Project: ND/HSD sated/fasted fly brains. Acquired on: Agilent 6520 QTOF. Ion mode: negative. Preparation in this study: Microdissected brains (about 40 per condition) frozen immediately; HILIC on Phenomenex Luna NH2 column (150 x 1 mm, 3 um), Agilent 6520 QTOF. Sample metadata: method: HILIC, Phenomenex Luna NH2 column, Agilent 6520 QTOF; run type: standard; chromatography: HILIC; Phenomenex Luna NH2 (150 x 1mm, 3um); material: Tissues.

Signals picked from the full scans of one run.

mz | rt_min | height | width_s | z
1000.925 | 19.60 | 1.3e3 | 114 | -
576.996 | 19.60 | 1.0e3 | 8 | -
639.958 | 19.60 | 8.1e2 | 8 | -
520.024 | 19.60 | 7.2e2 | 4 | -
384.012 | 19.62 | 1.3e3 | 10 | -
613.018 | 19.62 | 1.1e3 | 8 | -
708.135 | 19.62 | 9.4e2 | 5 | -
114.930 | 19.62 | 5.9e2 | 28 | -
428.004 | 19.62 | 5.9e2 | 4 | -
735.941 | 19.62 | 5.3e2 | 8 | -
383.056 | 19.64 | 1.3e3 | 9 | -
192.904 | 19.64 | 1.0e3 | 28 | -
782.133 | 19.64 | 1.0e3 | 10 | 1
134.047 | 19.64 | 8.8e2 | 10 | -
421.035 | 19.64 | 8.6e2 | 7 | -
693.112 | 19.64 | 7.4e2 | 5 | -
272.884 | 19.64 | 6.9e2 | 6 | -
519.027 | 19.64 | 6.8e2 | 8 | -
96.971 | 19.64 | 6.1e2 | 6 | -
416.963 | 19.64 | 5.7e2 | 18 | -
450.031 | 19.65 | 5.9e2 | 6 | -
358.887 | 19.65 | 5.3e2 | 10 | -
115.076 | 19.70 | 5.7e2 | 31 | -
512.084 | 19.70 | 5.3e2 | 10 | -
122.967 | 19.72 | 5.7e2 | 7 | -
358.880 | 19.74 | 6.7e2 | 20 | -
272.879 | 19.74 | 6.6e2 | 6 | -
176.045 | 19.74 | 6.3e2 | 8 | -
248.970 | 19.75 | 1.0e3 | 12 | -
134.974 | 19.75 | 5.9e2 | 11 | -
364.983 | 19.75 | 5.4e2 | 15 | -
254.903 | 19.77 | 7.3e2 | 12 | -
364.977 | 19.77 | 6.1e2 | 10 | -
252.923 | 19.79 | 5.3e2 | 14 | -
143.012 | 19.80 | 1.3e3 | 22 | -
360.967 | 19.80 | 8.6e2 | 12 | -
77.121 | 19.82 | 5.3e2 | 25 | -
983.997 | 19.84 | 7.3e2 | 48 | -
376.939 | 19.84 | 7.2e2 | 18 | -
360.963 | 19.85 | 9.3e2 | 20 | -
